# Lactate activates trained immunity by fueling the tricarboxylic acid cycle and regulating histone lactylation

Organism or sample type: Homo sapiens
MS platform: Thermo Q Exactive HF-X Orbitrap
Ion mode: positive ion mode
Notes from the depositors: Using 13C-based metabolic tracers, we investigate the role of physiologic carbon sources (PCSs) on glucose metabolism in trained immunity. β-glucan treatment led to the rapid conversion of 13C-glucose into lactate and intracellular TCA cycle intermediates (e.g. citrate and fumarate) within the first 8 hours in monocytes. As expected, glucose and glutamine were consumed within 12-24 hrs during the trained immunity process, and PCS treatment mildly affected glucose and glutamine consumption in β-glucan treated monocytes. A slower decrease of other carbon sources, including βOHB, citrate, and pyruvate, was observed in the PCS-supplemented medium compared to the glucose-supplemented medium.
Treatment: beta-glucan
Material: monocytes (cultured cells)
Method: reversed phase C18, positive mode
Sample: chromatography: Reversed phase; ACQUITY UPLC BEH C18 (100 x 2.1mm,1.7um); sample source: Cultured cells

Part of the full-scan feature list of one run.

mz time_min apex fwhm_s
288.9216 10.85 4.8e4 17
201.0733 10.85 4.7e4 50
161.9696 10.85 4.6e4 60
220.9344 10.85 4.2e4 35
320.2346 10.85 3.9e4 30
336.9674 10.85 3.8e4 67
328.3398 10.85 3.6e4 37
304.8940 10.85 3.6e4 15
217.0470 10.85 3.4e4 71
248.9003 10.85 3.3e4 42
236.9067 10.85 3.1e4 39
316.2267 10.85 2.8e4 40
176.9226 10.85 2.7e4 32
289.1254 10.85 2.4e4 44
215.0888 10.85 2.4e4 59
177.0070 10.85 2.3e4 46
294.9194 10.85 2.3e4 46
158.9641 10.85 2.3e4 32
306.2678 10.85 2.3e4 32
197.1173 10.85 2.2e4 35
382.2033 10.85 2.2e4 40
231.0836 10.85 2.1e4 42
209.1147 10.85 2.0e4 54
322.9152 10.85 2.0e4 60
310.2375 10.85 1.9e4 38
399.3074 10.85 1.9e4 40
235.9808 10.85 1.9e4 32
303.8970 10.85 1.8e4 24
313.3208 10.85 1.8e4 28
195.0993 10.85 1.8e4 44
280.9402 10.85 1.7e4 43
220.1542 10.85 1.7e4 57
203.1278 10.88 8.3e4 46
288.1953 10.88 4.8e4 40
211.1308 10.88 2.5e4 47
185.0421 10.88 2.5e4 54
181.9728 10.88 2.5e4 56
152.0818 10.88 2.1e4 54
199.0943 10.88 1.8e4 52
342.3110 10.88 1.7e4 17
162.0059 10.95 1.7e5 47
174.0611 10.95 7.6e4 66
322.9514 10.95 6.6e4 60
308.9355 10.95 3.9e4 62
190.0386 10.95 2.9e4 59
308.9723 10.95 2.0e4 57
203.0591 10.95 1.8e4 32
208.0114 10.98 2.5e5 62
210.0068 10.98 1.1e5 44
164.0013 10.98 6.4e4 45
231.0273 10.98 1.9e4 45
294.9563 10.98 1.7e4 50
193.1222 10.98 1.7e4 15
378.2422 11.03 8.8e4 6
361.2342 11.03 4.1e4 57
341.2658 11.03 2.3e4 47
317.2080 11.03 2.0e4 22
242.9252 11.03 1.8e4 7
383.3302 11.06 7.0e4 6
367.3353 11.09 8.8e4 4
189.0434 11.09 1.8e4 47
367.1938 11.13 1.8e4 4
385.1665 11.14 1.5e5 6
383.1661 11.14 8.2e4 11
351.2162 11.14 4.6e4 6
382.1691 11.14 1.8e4 4
361.2731 11.22 2.2e5 14
389.7646 11.22 2.4e4 7
177.9927 11.22 2.3e4 60
206.0110 11.22 2.1e4 59
215.0888 11.22 1.8e4 15
361.1666 11.24 8.8e4 6
381.3509 11.24 5.5e4 6
359.1662 11.24 3.9e4 6
361.2343 11.24 3.4e4 8
237.0790 11.24 3.4e4 8
363.1620 11.24 3.3e4 6
385.2730 11.24 2.3e4 15
371.1005 11.24 1.7e4 12
385.3458 11.27 1.7e5 6
397.7527 11.32 5.1e4 12
165.0910 11.32 4.7e4 9
304.2605 11.33 2.5e5 14
360.3232 11.33 1.5e5 14
337.2732 11.33 1.2e5 10
337.1667 11.33 7.3e4 7
335.1662 11.33 5.4e4 20
302.2449 11.33 5.3e4 14
182.9024 11.33 4.4e4 63
296.2190 11.33 4.0e4 15
168.9840 11.33 3.9e4 17
278.2448 11.33 3.1e4 15
327.3364 11.33 2.8e4 14
339.1620 11.33 2.6e4 9
279.2315 11.36 3.7e4 6
394.2502 11.39 1.1e5 3
379.2496 11.41 2.1e4 8
371.2636 11.46 2.2e4 8
385.1663 11.50 1.6e5 8
383.1660 11.50 1.1e5 10
361.2731 11.50 5.3e4 4
351.2161 11.50 5.1e4 4
337.2730 11.50 4.3e4 4
159.9691 11.50 1.8e4 5
381.7488 11.50 1.8e4 4
183.1014 11.50 1.7e4 4
382.1688 11.50 1.7e4 8
184.0733 11.52 1.9e5 25
243.2104 11.52 4.2e4 4
161.1324 11.52 4.2e4 4
397.7235 11.52 4.0e4 3
389.7374 11.52 3.6e4 3
175.1481 11.52 2.7e4 5
257.2260 11.52 2.3e4 4
189.1637 11.52 1.9e4 5
368.8687 11.52 1.8e4 4
259.2416 11.52 1.7e4 4
313.2883 11.52 1.6e4 5
219.2105 11.52 1.6e4 5
203.1793 11.53 2.0e4 5
383.3299 11.54 1.8e4 9
361.1665 11.56 1.6e5 6
327.2162 11.56 3.0e4 6
359.1661 11.57 6.7e4 6
183.1012 11.58 2.0e4 3
394.7565 11.60 2.6e4 5
277.0685 11.60 1.9e4 7
385.7235 11.61 1.7e4 4
393.7400 11.63 1.9e5 5
385.7513 11.63 8.9e4 5
282.6040 11.64 4.5e4 5
283.6017 11.64 1.9e4 5
387.1821 11.66 1.8e4 6
390.7722 11.67 2.5e5 6
337.1665 11.67 1.2e5 7
335.1661 11.67 4.5e4 9
391.7708 11.67 2.4e4 5
399.7771 11.68 2.2e4 5
339.1822 11.75 2.2e4 6
285.2419 11.76 1.9e4 19
383.3666 11.79 1.5e5 5
381.7403 11.79 7.0e4 5
389.7263 11.79 5.6e4 5
389.2280 11.79 2.0e4 5
270.6042 11.79 1.9e4 6
184.9855 11.80 6.5e4 34
192.9722 11.80 2.9e4 34
226.9513 11.83 2.2e4 16
361.2342 11.83 2.1e4 17
387.1822 11.83 1.8e4 6
181.1586 11.83 1.6e4 22
394.7749 11.85 4.7e4 6
279.2315 11.85 2.2e4 19
386.7593 11.86 2.2e4 9
225.1848 11.86 1.6e4 21
394.7481 11.88 5.9e4 8
337.2732 11.90 4.4e4 17
245.0992 11.90 2.6e4 16
380.3364 11.90 1.7e4 20
190.0008 11.94 2.4e5 16
360.3231 11.94 2.1e5 10
208.0114 11.94 2.1e5 17
162.0059 11.94 1.4e5 17
217.1045 11.94 1.1e5 17
174.0611 11.94 8.0e4 17
284.2942 11.94 7.7e4 16
261.1305 11.94 7.5e4 17
164.0013 11.94 5.2e4 17
305.1565 11.94 4.0e4 17
215.1252 11.94 2.6e4 17
383.3989 11.94 2.5e4 7
206.1386 11.94 2.5e4 20
256.1751 11.94 2.4e4 17
247.0140 11.94 2.1e4 18
223.1175 11.94 2.1e4 17
206.0109 11.94 2.1e4 30
159.9563 11.94 2.1e4 23
381.2969 11.94 2.0e4 16
159.9691 11.94 2.0e4 19
308.9722 11.94 1.9e4 21
277.0823 11.94 1.7e4 20
350.3258 11.94 1.7e4 16
177.1274 11.94 1.6e4 22
204.9816 11.94 1.6e4 18
256.2632 11.97 3.1e5 16
197.0153 11.97 3.0e5 19
191.9720 11.97 2.9e5 34
280.2631 11.97 2.6e5 16
205.9876 11.97 2.2e5 23
209.0516 11.97 2.0e5 20
272.2580 11.97 2.0e5 19
158.0964 11.97 1.8e5 20
301.1405 11.97 1.8e5 16
331.2163 11.97 1.7e5 19
207.1590 11.97 1.7e5 20
245.0504 11.97 1.6e5 21
175.9852 11.97 1.6e5 23
239.1487 11.97 1.5e5 18
150.1125 11.97 1.4e5 18
173.9615 11.97 1.3e5 21
186.1488 11.97 1.3e5 18
163.0389 11.97 1.2e5 18
172.0944 11.97 1.2e5 17
195.1227 11.97 1.1e5 20
173.9848 11.97 1.1e5 23
166.9849 11.97 1.0e5 18
164.9845 11.97 1.0e5 23
159.9822 11.97 1.0e5 21
228.1956 11.97 8.9e4 17
205.0859 11.97 8.6e4 17
274.2737 11.97 8.6e4 17
217.1433 11.97 8.4e4 20
234.0581 11.97 8.1e4 16
385.2731 11.97 7.9e4 7
173.0785 11.97 7.7e4 17
170.1175 11.97 7.6e4 21
259.0660 11.97 7.5e4 20
242.2112 11.97 7.5e4 17
199.1305 11.97 7.2e4 17
323.2575 11.97 7.2e4 14
215.0243 11.97 7.2e4 16
176.0216 11.97 7.1e4 17
302.2449 11.97 7.1e4 14
331.2837 11.97 7.0e4 20
300.2012 11.97 6.9e4 18
218.9972 11.97 6.9e4 17
203.1278 11.97 6.8e4 18
158.1539 11.97 6.7e4 21
182.9997 11.97 6.5e4 21
240.1568 11.97 6.4e4 17
283.1746 11.97 6.3e4 20
226.1800 11.97 6.2e4 18
258.2424 11.97 6.1e4 17
321.2419 11.97 6.1e4 16
313.2731 11.97 5.9e4 21
236.1674 11.97 5.8e4 21
324.2164 11.97 5.7e4 16
177.9806 11.97 5.7e4 23
178.1120 11.97 5.6e4 21
344.2272 11.97 5.6e4 18
199.1692 11.97 5.5e4 21
277.0687 11.97 5.5e4 17
172.1332 11.97 5.4e4 20
350.9463 11.97 5.4e4 21
296.2191 11.97 5.3e4 16
151.1118 11.97 5.2e4 21
171.1491 11.97 5.2e4 21
322.9513 11.97 5.1e4 34
194.1176 11.97 5.1e4 18
188.0004 11.97 5.0e4 20
168.9841 11.97 5.0e4 17
172.0281 11.97 5.0e4 17
202.1438 11.97 4.8e4 18
398.7497 11.97 4.8e4 6
390.7638 11.97 4.7e4 6
256.0400 11.97 4.7e4 17
239.1250 11.97 4.7e4 17
353.2656 11.97 4.7e4 14
171.1379 11.97 4.7e4 20
304.9409 11.97 4.6e4 17
222.0269 11.97 4.6e4 17
195.0361 11.97 4.6e4 22
160.9531 11.97 4.4e4 34
244.1904 11.97 4.4e4 17
278.2448 11.97 4.3e4 14
163.9875 11.97 4.2e4 23
242.2476 11.97 4.1e4 19
308.9355 11.97 4.1e4 21
231.0349 11.97 3.9e4 20
169.1223 11.97 3.9e4 18
168.9804 11.97 3.8e4 23
153.0910 11.97 3.7e4 19
155.1066 11.97 3.7e4 21
157.0835 11.97 3.7e4 17
388.2533 11.97 3.7e4 17
359.3150 11.97 3.6e4 23
225.1095 11.97 3.6e4 17
327.3364 11.97 3.5e4 16
163.0753 11.97 3.5e4 20
336.9307 11.97 3.5e4 33
157.1223 11.97 3.5e4 18
227.2004 11.97 3.5e4 17
310.3099 11.97 3.4e4 14
167.1066 11.97 3.3e4 18
281.0479 11.97 3.3e4 18
263.2365 11.97 3.3e4 20
156.0505 11.97 3.3e4 16
391.2837 11.97 3.3e4 19
183.1016 11.97 3.3e4 20
185.1148 11.97 3.2e4 18
190.0386 11.97 3.2e4 19
394.3521 11.97 3.2e4 17
186.2216 11.97 3.2e4 18
265.2522 11.97 3.1e4 17
336.9671 11.97 3.1e4 21
376.2013 11.97 3.1e4 19
181.1222 11.97 3.1e4 18
255.2315 11.97 3.1e4 21
318.9565 11.97 3.0e4 17
213.1848 11.97 3.0e4 18
151.0965 11.97 3.0e4 17
178.0170 11.97 3.0e4 14
185.1536 11.97 2.9e4 21
336.3255 11.97 2.9e4 14
248.9002 11.97 2.9e4 33
258.2060 11.97 2.8e4 17
186.9810 11.97 2.8e4 33
163.0130 11.97 2.8e4 17
185.1172 11.97 2.8e4 20
206.9878 11.97 2.8e4 21
333.0482 11.97 2.8e4 17
201.0734 11.97 2.8e4 17
290.9617 11.97 2.7e4 16
193.1587 11.97 2.7e4 21
373.1275 11.97 2.7e4 21
183.1380 11.97 2.7e4 19
154.1226 11.97 2.7e4 21
195.1379 11.97 2.7e4 20
177.9927 11.97 2.6e4 34
399.7499 11.97 2.6e4 6
171.0992 11.97 2.6e4 16
179.1066 11.97 2.6e4 17
245.1744 11.97 2.5e4 20
364.9619 11.97 2.5e4 22
228.2320 11.97 2.5e4 17
165.0910 11.97 2.4e4 21
188.1070 11.97 2.4e4 23
211.1692 11.97 2.4e4 20
171.1015 11.97 2.4e4 21
269.2471 11.97 2.4e4 15
213.1460 11.97 2.4e4 16
172.9879 11.97 2.3e4 23
167.1430 11.97 2.3e4 21
177.0070 11.97 2.3e4 23
327.2007 11.97 2.3e4 20
231.1589 11.97 2.3e4 20
220.9344 11.97 2.3e4 20
241.2160 11.97 2.2e4 18
210.1100 11.97 2.2e4 18
286.9304 11.97 2.2e4 17
188.1281 11.97 2.2e4 18
213.9990 11.97 2.2e4 17
188.0768 11.97 2.2e4 17
252.2166 11.97 2.2e4 17
160.9644 11.97 2.2e4 24
272.9512 11.97 2.2e4 17
253.1404 11.97 2.1e4 14
211.0940 11.97 2.1e4 17
217.0470 11.97 2.1e4 17
345.1955 11.97 2.0e4 17
201.1485 11.97 2.0e4 20
165.1274 11.97 2.0e4 20
391.3411 11.97 2.0e4 17
187.1329 11.97 2.0e4 18
266.1721 11.97 2.0e4 15
156.1019 11.97 2.0e4 21
151.0754 11.97 2.0e4 18
355.2162 11.97 1.9e4 17
288.1953 11.97 1.9e4 9
173.0659 11.97 1.9e4 22
284.1698 11.97 1.9e4 18
269.2110 11.97 1.8e4 17
167.0703 11.97 1.8e4 20
235.1692 11.97 1.8e4 20
246.2424 11.97 1.8e4 18
328.1960 11.97 1.8e4 17
215.0888 11.97 1.8e4 16
294.9194 11.97 1.8e4 34
199.1328 11.97 1.8e4 20
291.1851 11.97 1.8e4 16
227.0400 11.97 1.7e4 17
289.1253 11.97 1.7e4 18
211.1328 11.97 1.7e4 18
224.1255 11.97 1.7e4 18
219.1742 11.97 1.7e4 21
156.1383 11.97 1.7e4 18
224.0224 11.97 1.7e4 17
183.1743 11.97 1.7e4 18
193.1223 11.97 1.6e4 17
225.1485 11.97 1.6e4 15
179.1430 11.97 1.6e4 21
213.1485 11.97 1.6e4 18
309.2027 11.97 1.6e4 17
296.2580 11.97 1.6e4 17
220.1542 11.97 1.6e4 17
161.0294 12.00 2.2e4 34
224.1280 12.00 2.0e4 18
267.2678 12.02 2.4e4 6
385.1664 12.10 1.0e5 8
383.1660 12.10 5.7e4 11
351.2161 12.10 3.3e4 7
394.7470 12.14 4.1e4 4
386.7610 12.15 5.7e4 5
395.7473 12.15 2.9e4 4
392.7787 12.16 1.9e4 5
399.7688 12.18 3.0e5 6
391.7801 12.18 2.3e5 6
339.1821 12.18 1.1e5 6
395.7644 12.18 6.8e4 5
357.1927 12.18 3.1e4 5
